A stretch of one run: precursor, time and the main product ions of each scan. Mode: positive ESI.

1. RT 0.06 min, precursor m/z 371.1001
m/z:285.009 intensity:100.0
m/z:355.070 intensity:40.1
m/z:91.057 intensity:13.0
m/z:200.863 intensity:7.9
m/z:268.978 intensity:7.4
m/z:299.062 intensity:5.2
m/z:266.999 intensity:5.0
m/z:149.045 intensity:4.5
m/z:144.927 intensity:4.3

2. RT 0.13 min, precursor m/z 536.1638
m/z:299.061 intensity:100.0
m/z:281.051 intensity:61.3
m/z:149.045 intensity:42.9
m/z:415.036 intensity:34.7
m/z:344.976 intensity:24.9
m/z:167.055 intensity:14.7
m/z:359.028 intensity:14.7
m/z:221.084 intensity:10.3
m/z:223.063 intensity:8.4
m/z:341.017 intensity:7.5
m/z:239.095 intensity:5.4

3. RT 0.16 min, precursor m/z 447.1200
m/z:174.938 intensity:100.0
m/z:361.025 intensity:58.2
m/z:261.073 intensity:53.6
m/z:343.014 intensity:33.7
m/z:158.964 intensity:29.5
m/z:149.045 intensity:16.8
m/z:187.096 intensity:12.9
m/z:359.026 intensity:12.4
m/z:328.883 intensity:12.2
m/z:216.950 intensity:11.7
m/z:360.031 intensity:9.5
m/z:234.962 intensity:9.0
m/z:167.055 intensity:8.1
m/z:389.127 intensity:8.0

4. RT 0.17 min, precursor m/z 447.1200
m/z:431.073 intensity:100.0
m/z:174.928 intensity:32.2
m/z:429.119 intensity:14.7
m/z:289.020 intensity:7.8
m/z:141.025 intensity:6.3
m/z:428.391 intensity:5.8
m/z:431.698 intensity:5.6
m/z:310.950 intensity:5.5
m/z:343.047 intensity:5.5
m/z:430.087 intensity:5.4
m/z:148.997 intensity:4.3

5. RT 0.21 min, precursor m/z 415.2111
m/z:119.027 intensity:100.0
m/z:295.091 intensity:25.7
m/z:397.245 intensity:13.7
m/z:277.047 intensity:7.5
m/z:126.988 intensity:6.5
m/z:132.986 intensity:5.4
m/z:279.024 intensity:4.6

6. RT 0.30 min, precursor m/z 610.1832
m/z:355.070 intensity:100.0
m/z:285.009 intensity:38.0
m/z:221.084 intensity:25.4
m/z:299.061 intensity:22.0
m/z:239.095 intensity:13.9
m/z:149.045 intensity:13.6
m/z:281.051 intensity:11.8
m/z:400.984 intensity:10.8
m/z:415.036 intensity:7.6
m/z:418.994 intensity:7.3
m/z:344.976 intensity:5.6
m/z:167.055 intensity:4.5

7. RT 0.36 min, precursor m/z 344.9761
m/z:327.073 intensity:100.0
m/z:326.072 intensity:62.8
m/z:120.966 intensity:61.1
m/z:233.091 intensity:51.0
m/z:317.093 intensity:48.6
m/z:283.265 intensity:35.4
m/z:226.216 intensity:25.9
m/z:327.214 intensity:18.6
m/z:313.217 intensity:16.7
m/z:326.964 intensity:15.4
m/z:106.086 intensity:14.5
m/z:269.977 intensity:14.3
m/z:268.977 intensity:14.2
m/z:143.070 intensity:12.8

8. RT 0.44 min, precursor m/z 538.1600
m/z:521.169 intensity:100.0
m/z:520.293 intensity:66.3
m/z:519.318 intensity:45.4
m/z:505.152 intensity:32.4
m/z:529.487 intensity:15.5
m/z:528.627 intensity:13.7
m/z:283.024 intensity:11.8
m/z:494.281 intensity:10.2
m/z:526.434 intensity:9.4
m/z:502.321 intensity:7.9
m/z:503.256 intensity:7.6
m/z:281.017 intensity:6.8
m/z:477.253 intensity:6.5
m/z:493.253 intensity:6.3

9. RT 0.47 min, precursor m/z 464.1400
m/z:446.254 intensity:100.0
m/z:404.939 intensity:62.2
m/z:445.219 intensity:57.7
m/z:446.298 intensity:47.0
m/z:445.298 intensity:36.0
m/z:428.237 intensity:28.6
m/z:309.097 intensity:26.9
m/z:402.240 intensity:22.7
m/z:183.238 intensity:21.6
m/z:420.228 intensity:21.0
m/z:304.180 intensity:20.8
m/z:404.207 intensity:20.7
m/z:195.135 intensity:20.2
m/z:242.111 intensity:19.8

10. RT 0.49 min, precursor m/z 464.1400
m/z:446.237 intensity:100.0
m/z:447.161 intensity:36.9
m/z:452.925 intensity:27.6
m/z:429.240 intensity:26.9
m/z:445.211 intensity:23.0
m/z:454.937 intensity:17.4
m/z:428.239 intensity:12.2
m/z:455.883 intensity:11.9
m/z:420.225 intensity:9.4
m/z:404.193 intensity:7.1
m/z:458.211 intensity:6.7
m/z:436.095 intensity:6.4
m/z:442.431 intensity:5.6
m/z:418.266 intensity:5.1

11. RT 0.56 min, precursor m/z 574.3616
m/z:556.326 intensity:100.0
m/z:539.333 intensity:94.2
m/z:557.293 intensity:78.5
m/z:565.250 intensity:29.9
m/z:399.218 intensity:23.1
m/z:385.195 intensity:20.8
m/z:530.265 intensity:17.6
m/z:538.340 intensity:14.0
m/z:521.348 intensity:12.2
m/z:565.957 intensity:12.0
m/z:369.201 intensity:11.2
m/z:367.222 intensity:8.3
m/z:411.371 intensity:7.8
m/z:546.190 intensity:7.6

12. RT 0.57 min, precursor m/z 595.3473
m/z:578.136 intensity:100.0
m/z:502.102 intensity:63.0
m/z:108.044 intensity:53.3
m/z:407.202 intensity:25.3
m/z:421.219 intensity:12.0
m/z:437.211 intensity:10.4
m/z:577.151 intensity:9.5
m/z:577.340 intensity:8.6
m/z:449.291 intensity:7.6
m/z:487.092 intensity:6.4
m/z:409.105 intensity:5.9
m/z:133.085 intensity:5.7
m/z:211.094 intensity:5.6
m/z:423.201 intensity:5.2

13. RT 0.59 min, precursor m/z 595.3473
m/z:577.304 intensity:100.0
m/z:578.212 intensity:88.2
m/z:586.062 intensity:24.4
m/z:502.127 intensity:16.3
m/z:551.268 intensity:13.9
m/z:586.877 intensity:10.9
m/z:559.273 intensity:10.3
m/z:503.160 intensity:10.1
m/z:535.268 intensity:8.7
m/z:579.152 intensity:7.5
m/z:549.148 intensity:7.4
m/z:576.250 intensity:6.4
m/z:407.223 intensity:6.4
m/z:533.203 intensity:6.3

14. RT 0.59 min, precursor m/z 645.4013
m/z:645.409 intensity:100.0
m/z:133.086 intensity:14.4
m/z:627.394 intensity:9.4
m/z:227.129 intensity:9.3
m/z:177.110 intensity:5.1
m/z:205.937 intensity:4.3
m/z:213.148 intensity:4.3
m/z:285.140 intensity:4.3
m/z:523.358 intensity:4.2
m/z:153.089 intensity:4.2
m/z:541.887 intensity:4.2
m/z:437.206 intensity:4.1
m/z:185.910 intensity:3.9
m/z:312.783 intensity:3.5

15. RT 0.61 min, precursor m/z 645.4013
m/z:627.401 intensity:100.0
m/z:628.366 intensity:60.2
m/z:609.424 intensity:19.6
m/z:626.521 intensity:15.8
m/z:636.085 intensity:14.4
m/z:601.310 intensity:14.4
m/z:634.590 intensity:13.6
m/z:637.174 intensity:12.4
m/z:610.392 intensity:12.0
m/z:585.415 intensity:10.9
m/z:629.589 intensity:9.3
m/z:633.278 intensity:5.7
m/z:496.079 intensity:5.6
m/z:599.382 intensity:5.4

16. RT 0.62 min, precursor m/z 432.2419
m/z:414.080 intensity:100.0
m/z:98.984 intensity:46.7
m/z:432.244 intensity:25.4
m/z:133.086 intensity:22.8
m/z:362.025 intensity:14.3
m/z:312.298 intensity:12.9
m/z:344.016 intensity:6.8
m/z:396.068 intensity:6.3
m/z:177.112 intensity:5.5
m/z:208.953 intensity:5.4
m/z:210.950 intensity:5.3
m/z:414.255 intensity:4.7
m/z:149.045 intensity:4.5

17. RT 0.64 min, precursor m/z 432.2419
m/z:415.212 intensity:100.0
m/z:414.170 intensity:89.9
m/z:320.915 intensity:33.1
m/z:322.876 intensity:22.9
m/z:344.016 intensity:10.6
m/z:321.926 intensity:10.0
m/z:396.350 intensity:8.0
m/z:413.465 intensity:7.7
m/z:318.921 intensity:7.5
m/z:386.303 intensity:6.9
m/z:397.227 intensity:6.9
m/z:423.049 intensity:6.3
m/z:388.232 intensity:6.2
m/z:312.360 intensity:5.9

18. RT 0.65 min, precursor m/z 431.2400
m/z:98.984 intensity:100.0
m/z:413.076 intensity:88.5
m/z:208.953 intensity:25.6
m/z:361.026 intensity:14.3
m/z:311.294 intensity:13.0
m/z:210.950 intensity:12.5
m/z:431.241 intensity:11.7
m/z:343.015 intensity:6.5
m/z:395.066 intensity:4.6
m/z:312.297 intensity:4.2

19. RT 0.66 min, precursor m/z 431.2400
m/z:413.086 intensity:100.0
m/z:320.898 intensity:58.6
m/z:318.909 intensity:30.0
m/z:414.080 intensity:24.2
m/z:343.002 intensity:23.7
m/z:311.280 intensity:13.6
m/z:340.973 intensity:5.4
m/z:385.381 intensity:5.3
m/z:312.252 intensity:4.7
m/z:422.083 intensity:4.6
m/z:395.249 intensity:4.4

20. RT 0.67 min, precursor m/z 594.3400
m/z:577.135 intensity:100.0
m/z:193.049 intensity:6.6
m/z:487.097 intensity:6.0
m/z:149.023 intensity:5.4
m/z:133.086 intensity:4.8

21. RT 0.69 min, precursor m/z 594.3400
m/z:577.209 intensity:100.0
m/z:576.456 intensity:41.4
m/z:578.200 intensity:9.8
m/z:559.393 intensity:9.0
m/z:502.175 intensity:6.7
m/z:453.252 intensity:6.5
m/z:534.183 intensity:6.2
m/z:558.127 intensity:5.3
m/z:585.725 intensity:5.3
m/z:582.557 intensity:4.8

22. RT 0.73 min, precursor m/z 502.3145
m/z:484.204 intensity:100.0
m/z:485.291 intensity:83.0
m/z:361.253 intensity:59.2
m/z:415.185 intensity:36.5
m/z:493.961 intensity:23.6
m/z:493.167 intensity:16.4
m/z:458.250 intensity:14.0
m/z:467.211 intensity:12.7
m/z:480.450 intensity:10.0
m/z:442.391 intensity:8.8
m/z:440.445 intensity:7.4
m/z:490.870 intensity:6.9
m/z:459.358 intensity:6.8
m/z:495.993 intensity:5.8

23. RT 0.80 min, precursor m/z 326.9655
m/z:250.969 intensity:100.0
m/z:309.156 intensity:33.9
m/z:174.951 intensity:11.4
m/z:308.268 intensity:9.7
m/z:133.038 intensity:8.0
m/z:267.202 intensity:7.3
m/z:310.256 intensity:5.3
m/z:318.334 intensity:4.4
m/z:253.145 intensity:4.1
m/z:271.116 intensity:4.0

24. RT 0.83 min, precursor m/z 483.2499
m/z:465.109 intensity:100.0
m/z:415.204 intensity:75.9
m/z:466.173 intensity:46.6
m/z:227.203 intensity:30.5
m/z:473.964 intensity:14.4
m/z:474.783 intensity:13.4
m/z:423.133 intensity:11.5
m/z:171.052 intensity:9.4
m/z:439.151 intensity:9.3
m/z:212.972 intensity:7.5
m/z:447.273 intensity:7.1
m/z:472.226 intensity:5.6
m/z:460.839 intensity:5.2
m/z:385.137 intensity:4.8

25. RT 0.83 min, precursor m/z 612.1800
m/z:357.068 intensity:100.0
m/z:355.070 intensity:69.1
m/z:356.070 intensity:38.4
m/z:221.084 intensity:31.1
m/z:285.010 intensity:30.3
m/z:287.007 intensity:23.9
m/z:299.062 intensity:21.1
m/z:149.045 intensity:19.7
m/z:239.095 intensity:19.1
m/z:286.008 intensity:13.6
m/z:281.051 intensity:13.4
m/z:402.982 intensity:13.2
m/z:301.058 intensity:11.5
m/z:417.036 intensity:10.9

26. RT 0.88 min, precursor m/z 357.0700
m/z:339.161 intensity:100.0
m/z:340.117 intensity:33.3
m/z:268.950 intensity:27.3
m/z:245.171 intensity:17.1
m/z:321.246 intensity:15.8
m/z:338.278 intensity:15.8
m/z:267.147 intensity:15.4
m/z:313.249 intensity:12.6
m/z:133.050 intensity:11.6
m/z:115.074 intensity:9.3
m/z:341.165 intensity:7.9
m/z:326.925 intensity:7.9
m/z:297.200 intensity:7.9
m/z:285.242 intensity:7.5

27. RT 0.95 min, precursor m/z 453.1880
m/z:435.308 intensity:100.0
m/z:436.326 intensity:25.6
m/z:434.505 intensity:18.2
m/z:443.900 intensity:16.4
m/z:210.209 intensity:9.9
m/z:339.219 intensity:8.8
m/z:444.871 intensity:8.7
m/z:227.107 intensity:8.3
m/z:417.298 intensity:7.7
m/z:226.173 intensity:7.6
m/z:393.252 intensity:7.4
m/z:411.166 intensity:6.9
m/z:355.260 intensity:6.8
m/z:409.198 intensity:4.9

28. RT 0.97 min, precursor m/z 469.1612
m/z:451.249 intensity:100.0
m/z:452.318 intensity:51.4
m/z:409.321 intensity:18.3
m/z:450.405 intensity:17.9
m/z:425.306 intensity:17.7
m/z:213.123 intensity:15.1
m/z:184.997 intensity:14.8
m/z:357.280 intensity:13.8
m/z:227.195 intensity:10.4
m/z:379.371 intensity:8.3
m/z:286.018 intensity:7.5
m/z:459.668 intensity:7.1
m/z:157.080 intensity:7.0
m/z:239.226 intensity:6.7

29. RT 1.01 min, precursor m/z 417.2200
m/z:119.085 intensity:100.0
m/z:120.089 intensity:62.1
m/z:417.224 intensity:22.5
m/z:346.975 intensity:15.4
m/z:121.092 intensity:14.9
m/z:399.096 intensity:5.8
m/z:264.971 intensity:5.0
m/z:237.280 intensity:4.9
m/z:219.102 intensity:4.5

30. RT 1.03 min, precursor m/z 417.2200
m/z:399.139 intensity:100.0
m/z:119.019 intensity:36.5
m/z:400.005 intensity:25.6
m/z:119.978 intensity:19.8
m/z:401.008 intensity:19.7
m/z:408.326 intensity:16.9
m/z:373.191 intensity:15.0
m/z:297.175 intensity:14.0
m/z:381.251 intensity:13.8
m/z:354.403 intensity:9.3
m/z:315.263 intensity:7.7
m/z:296.167 intensity:7.6
m/z:355.193 intensity:6.9
m/z:279.104 intensity:6.9

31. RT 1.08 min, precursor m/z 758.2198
m/z:280.986 intensity:100.0
m/z:503.114 intensity:100.0
m/z:740.176 intensity:57.1
m/z:429.142 intensity:41.9
m/z:723.510 intensity:17.4
m/z:741.415 intensity:14.9
m/z:341.048 intensity:13.0
m/z:184.068 intensity:9.3
m/z:415.170 intensity:9.3
m/z:714.476 intensity:9.1
m/z:355.105 intensity:8.6
m/z:299.052 intensity:7.3
m/z:604.545 intensity:6.8
m/z:697.416 intensity:5.5

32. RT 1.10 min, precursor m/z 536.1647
m/z:299.061 intensity:100.0
m/z:281.051 intensity:60.6
m/z:149.045 intensity:44.3
m/z:415.036 intensity:36.2
m/z:344.976 intensity:25.6
m/z:359.028 intensity:15.0
m/z:167.055 intensity:14.3
m/z:221.084 intensity:9.4
m/z:223.064 intensity:9.1
m/z:341.017 intensity:7.9
m/z:239.095 intensity:5.3
m/z:520.917 intensity:4.4

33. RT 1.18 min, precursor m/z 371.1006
m/z:285.009 intensity:100.0
m/z:355.069 intensity:38.1
m/z:91.057 intensity:15.7
m/z:268.262 intensity:8.0
m/z:268.978 intensity:6.9
m/z:371.097 intensity:6.8
m/z:266.997 intensity:5.4
m/z:299.062 intensity:5.2
m/z:149.044 intensity:4.9
m/z:133.086 intensity:4.3
m/z:129.055 intensity:4.0

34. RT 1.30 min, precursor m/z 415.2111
m/z:119.035 intensity:100.0
m/z:295.071 intensity:26.5
m/z:397.137 intensity:11.3
m/z:277.127 intensity:8.5
m/z:126.993 intensity:6.9
m/z:133.015 intensity:5.0

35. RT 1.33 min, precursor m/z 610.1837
m/z:285.009 intensity:100.0
m/z:355.070 intensity:75.8
m/z:221.084 intensity:37.4
m/z:299.061 intensity:36.2
m/z:149.045 intensity:31.0
m/z:239.095 intensity:23.2
m/z:281.050 intensity:20.5
m/z:400.984 intensity:16.0
m/z:418.994 intensity:14.6
m/z:91.057 intensity:14.4
m/z:344.977 intensity:14.0
m/z:167.055 intensity:11.7
m/z:268.978 intensity:8.5
m/z:225.043 intensity:6.7

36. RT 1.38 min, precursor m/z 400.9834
m/z:383.226 intensity:100.0
m/z:300.238 intensity:81.2
m/z:385.977 intensity:60.3
m/z:299.245 intensity:51.5
m/z:283.254 intensity:40.7
m/z:301.188 intensity:37.3
m/z:311.293 intensity:32.8
m/z:384.227 intensity:30.1
m/z:255.134 intensity:19.2
m/z:357.173 intensity:17.2
m/z:365.359 intensity:14.0
m/z:392.656 intensity:13.6
m/z:201.118 intensity:12.6
m/z:329.194 intensity:12.1

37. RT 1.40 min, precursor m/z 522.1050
m/z:505.118 intensity:100.0
m/z:504.260 intensity:78.2
m/z:503.441 intensity:48.4
m/z:184.033 intensity:20.5
m/z:461.112 intensity:8.8
m/z:513.132 intensity:7.2
m/z:462.417 intensity:7.0
m/z:500.081 intensity:6.9
m/z:335.198 intensity:6.9
m/z:494.335 intensity:5.8
m/z:486.564 intensity:5.4
m/z:506.085 intensity:5.0
m/z:485.453 intensity:5.0
m/z:424.437 intensity:4.9

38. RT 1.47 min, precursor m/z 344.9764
m/z:327.139 intensity:100.0
m/z:326.238 intensity:18.8
m/z:328.984 intensity:13.8
m/z:328.127 intensity:9.7
m/z:233.058 intensity:8.5
m/z:315.127 intensity:4.2

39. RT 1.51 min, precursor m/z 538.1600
m/z:184.073 intensity:100.0
m/z:301.059 intensity:59.1
m/z:149.045 intensity:52.7
m/z:299.061 intensity:52.4
m/z:281.050 intensity:33.4
m/z:283.048 intensity:31.2
m/z:346.973 intensity:28.7
m/z:521.918 intensity:23.1
m/z:300.061 intensity:22.3
m/z:522.916 intensity:22.2
m/z:460.951 intensity:18.7
m/z:167.055 intensity:18.2
m/z:344.976 intensity:13.9
m/z:417.034 intensity:13.8

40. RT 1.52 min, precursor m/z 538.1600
m/z:521.108 intensity:100.0
m/z:505.058 intensity:37.7
m/z:520.165 intensity:19.7
m/z:282.998 intensity:12.5
m/z:281.015 intensity:9.7
m/z:519.291 intensity:6.3
m/z:184.004 intensity:4.1

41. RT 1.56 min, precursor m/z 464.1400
m/z:404.938 intensity:100.0
m/z:241.814 intensity:26.9
m/z:343.078 intensity:23.5
m/z:241.052 intensity:22.5
m/z:222.269 intensity:20.1
m/z:350.666 intensity:20.0
m/z:153.013 intensity:19.7
m/z:364.953 intensity:18.7

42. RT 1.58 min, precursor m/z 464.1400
m/z:447.191 intensity:100.0
m/z:446.275 intensity:93.3
m/z:455.092 intensity:34.8
m/z:445.369 intensity:17.8
m/z:421.293 intensity:14.5
m/z:458.498 intensity:14.1
m/z:436.734 intensity:13.3
m/z:429.285 intensity:12.5
m/z:452.823 intensity:12.5
m/z:456.075 intensity:12.1
m/z:404.121 intensity:10.0
m/z:403.256 intensity:9.6
m/z:405.142 intensity:9.3
m/z:428.286 intensity:8.9

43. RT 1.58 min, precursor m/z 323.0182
m/z:323.018 intensity:100.0
m/z:304.023 intensity:9.7
m/z:295.023 intensity:4.2
m/z:305.027 intensity:3.3
m/z:251.033 intensity:3.0
m/z:98.984 intensity:0.8
m/z:175.001 intensity:0.5

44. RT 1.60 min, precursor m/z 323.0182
m/z:305.225 intensity:100.0
m/z:304.112 intensity:27.4
m/z:306.118 intensity:19.0
m/z:288.054 intensity:16.4
m/z:287.231 intensity:14.6
m/z:249.214 intensity:14.5
m/z:211.087 intensity:14.0
m/z:263.156 intensity:13.9
m/z:267.044 intensity:10.0
m/z:235.048 intensity:9.6
m/z:279.147 intensity:8.8
m/z:295.215 intensity:8.3
m/z:262.220 intensity:7.5
m/z:294.093 intensity:6.2

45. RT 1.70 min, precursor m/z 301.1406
m/z:283.176 intensity:100.0
m/z:240.109 intensity:50.0
m/z:227.146 intensity:40.4
m/z:284.166 intensity:34.2
m/z:255.180 intensity:26.6
m/z:241.196 intensity:20.1
m/z:265.220 intensity:14.8
m/z:245.077 intensity:14.8
m/z:273.180 intensity:13.3
m/z:284.918 intensity:11.5
m/z:199.162 intensity:11.3
m/z:258.979 intensity:11.0
m/z:173.086 intensity:10.2
m/z:177.052 intensity:9.3

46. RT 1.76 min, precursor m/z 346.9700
m/z:108.044 intensity:100.0
m/z:329.052 intensity:22.7
m/z:269.978 intensity:9.2
m/z:311.040 intensity:6.1
m/z:239.081 intensity:5.6
m/z:254.046 intensity:4.0

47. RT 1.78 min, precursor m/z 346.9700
m/z:329.124 intensity:100.0
m/z:328.300 intensity:15.2
m/z:108.062 intensity:10.1
m/z:301.280 intensity:6.7
m/z:303.119 intensity:4.6
m/z:239.126 intensity:4.6
m/z:330.054 intensity:4.6

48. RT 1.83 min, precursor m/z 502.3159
m/z:485.123 intensity:100.0
m/z:361.272 intensity:93.9
m/z:119.085 intensity:45.0
m/z:395.064 intensity:43.6
m/z:121.029 intensity:39.9
m/z:114.144 intensity:26.8
m/z:242.048 intensity:26.6
m/z:134.059 intensity:25.7
m/z:243.936 intensity:24.2
m/z:214.857 intensity:23.9
m/z:184.895 intensity:23.6
m/z:130.945 intensity:23.0
m/z:196.210 intensity:22.7
m/z:315.886 intensity:22.0

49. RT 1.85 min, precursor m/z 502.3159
m/z:361.265 intensity:100.0
m/z:484.354 intensity:85.2
m/z:485.342 intensity:82.3
m/z:415.199 intensity:27.9
m/z:493.923 intensity:25.0
m/z:467.228 intensity:14.7
m/z:480.425 intensity:14.1
m/z:493.208 intensity:12.6
m/z:486.112 intensity:12.4
m/z:458.333 intensity:11.3
m/z:483.568 intensity:10.2
m/z:496.129 intensity:9.7
m/z:441.339 intensity:9.2
m/z:461.486 intensity:8.8

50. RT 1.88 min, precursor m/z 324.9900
m/z:324.986 intensity:100.0
m/z:313.005 intensity:1.3
m/z:239.812 intensity:1.2
m/z:297.010 intensity:1.0
m/z:255.156 intensity:0.8
m/z:263.091 intensity:0.8
m/z:191.994 intensity:0.7
m/z:296.030 intensity:0.7
m/z:269.132 intensity:0.6
m/z:165.086 intensity:0.6
m/z:306.026 intensity:0.5

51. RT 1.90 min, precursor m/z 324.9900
m/z:307.185 intensity:100.0
m/z:306.207 intensity:27.1
m/z:308.198 intensity:26.2
m/z:289.332 intensity:21.3
m/z:265.178 intensity:18.3
m/z:281.189 intensity:16.5
m/z:269.162 intensity:14.3
m/z:263.234 intensity:13.1
m/z:316.006 intensity:13.1
m/z:290.259 intensity:11.7
m/z:255.243 intensity:11.3
m/z:279.170 intensity:11.2
m/z:268.208 intensity:11.1
m/z:251.175 intensity:10.2

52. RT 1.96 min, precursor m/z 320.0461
m/z:303.096 intensity:100.0
m/z:302.249 intensity:52.9
m/z:284.969 intensity:47.5
m/z:311.926 intensity:7.0
m/z:274.169 intensity:6.7
m/z:249.174 intensity:6.7
m/z:276.147 intensity:5.5
m/z:221.136 intensity:5.3
m/z:191.129 intensity:5.2
m/z:248.045 intensity:4.7
m/z:298.683 intensity:4.2

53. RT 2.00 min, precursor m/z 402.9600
m/z:283.230 intensity:100.0
m/z:385.173 intensity:57.2
m/z:387.953 intensity:31.6
m/z:384.350 intensity:26.4
m/z:386.115 intensity:24.3
m/z:359.181 intensity:21.1
m/z:284.217 intensity:21.0
m/z:387.052 intensity:16.3
m/z:394.406 intensity:14.2
m/z:356.936 intensity:10.5
m/z:325.897 intensity:7.0
m/z:347.298 intensity:6.9
m/z:343.174 intensity:6.8
m/z:341.268 intensity:5.8

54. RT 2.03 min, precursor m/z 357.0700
m/z:339.206 intensity:100.0
m/z:268.977 intensity:41.8
m/z:340.130 intensity:29.8
m/z:267.201 intensity:18.1
m/z:245.251 intensity:15.6
m/z:341.115 intensity:12.4
m/z:285.244 intensity:11.3
m/z:297.193 intensity:10.7
m/z:321.242 intensity:10.6
m/z:348.134 intensity:9.4
m/z:313.130 intensity:9.3
m/z:327.092 intensity:8.5
m/z:197.079 intensity:7.8
m/z:314.992 intensity:7.6

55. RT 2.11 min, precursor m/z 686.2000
m/z:431.080 intensity:100.0
m/z:668.290 intensity:32.5
m/z:429.137 intensity:32.2
m/z:430.158 intensity:24.8
m/z:342.959 intensity:21.7
m/z:674.390 intensity:19.8
m/z:357.107 intensity:16.3
m/z:669.414 intensity:16.2
m/z:356.043 intensity:10.8
m/z:341.125 intensity:10.0
m/z:355.083 intensity:6.9
m/z:665.892 intensity:6.0
m/z:309.265 intensity:5.3
m/z:526.601 intensity:4.4

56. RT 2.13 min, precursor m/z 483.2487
m/z:465.079 intensity:100.0
m/z:415.196 intensity:72.1
m/z:466.179 intensity:47.4
m/z:447.183 intensity:13.6
m/z:227.146 intensity:10.4
m/z:474.176 intensity:8.9
m/z:439.294 intensity:6.7
m/z:412.233 intensity:6.0
m/z:199.092 intensity:5.8
m/z:423.281 intensity:5.8
m/z:267.259 intensity:4.6

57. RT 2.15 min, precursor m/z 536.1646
m/z:299.061 intensity:100.0
m/z:281.051 intensity:60.5
m/z:149.045 intensity:40.8
m/z:415.036 intensity:34.3
m/z:344.976 intensity:22.7
m/z:359.028 intensity:14.4
m/z:167.055 intensity:13.5
m/z:221.084 intensity:10.1
m/z:223.063 intensity:9.6
m/z:520.917 intensity:7.3
m/z:341.016 intensity:7.0
m/z:239.095 intensity:5.1

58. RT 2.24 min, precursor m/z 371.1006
m/z:285.009 intensity:100.0
m/z:355.069 intensity:40.5
m/z:91.057 intensity:13.4
m/z:268.978 intensity:8.7
m/z:268.263 intensity:5.8
m/z:299.062 intensity:5.8
m/z:266.998 intensity:5.2
m/z:149.045 intensity:4.9
m/z:371.095 intensity:4.8
m/z:111.044 intensity:4.6

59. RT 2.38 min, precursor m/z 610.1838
m/z:285.009 intensity:100.0
m/z:355.069 intensity:77.4
m/z:221.084 intensity:49.3
m/z:299.061 intensity:41.2
m/z:149.045 intensity:34.4
m/z:239.094 intensity:28.0
m/z:281.051 intensity:26.4
m/z:400.984 intensity:22.3
m/z:91.057 intensity:17.4
m/z:344.976 intensity:16.2
m/z:418.994 intensity:14.5
m/z:167.055 intensity:12.1
m/z:268.977 intensity:8.6
m/z:415.035 intensity:5.9

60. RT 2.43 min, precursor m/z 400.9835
m/z:383.213 intensity:100.0
m/z:382.433 intensity:62.3
m/z:300.162 intensity:58.6
m/z:385.910 intensity:43.5
m/z:283.314 intensity:36.9
m/z:299.214 intensity:32.3
m/z:311.352 intensity:29.2
m/z:301.205 intensity:18.3
m/z:384.113 intensity:14.0
m/z:341.065 intensity:12.3
m/z:365.334 intensity:12.3
m/z:271.003 intensity:11.8
m/z:359.144 intensity:10.6
m/z:201.074 intensity:10.1

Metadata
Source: Homo sapiens
Mass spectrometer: LTQ Orbitrap Velos
Preparation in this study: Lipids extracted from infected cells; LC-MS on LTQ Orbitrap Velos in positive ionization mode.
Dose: MOI 5
Time: 48 h post-infection
Material: cells
Strain: 2B4
Method: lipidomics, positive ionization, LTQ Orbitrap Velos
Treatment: icSARS-CoV infection
Dataset: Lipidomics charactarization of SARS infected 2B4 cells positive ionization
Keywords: proteomics
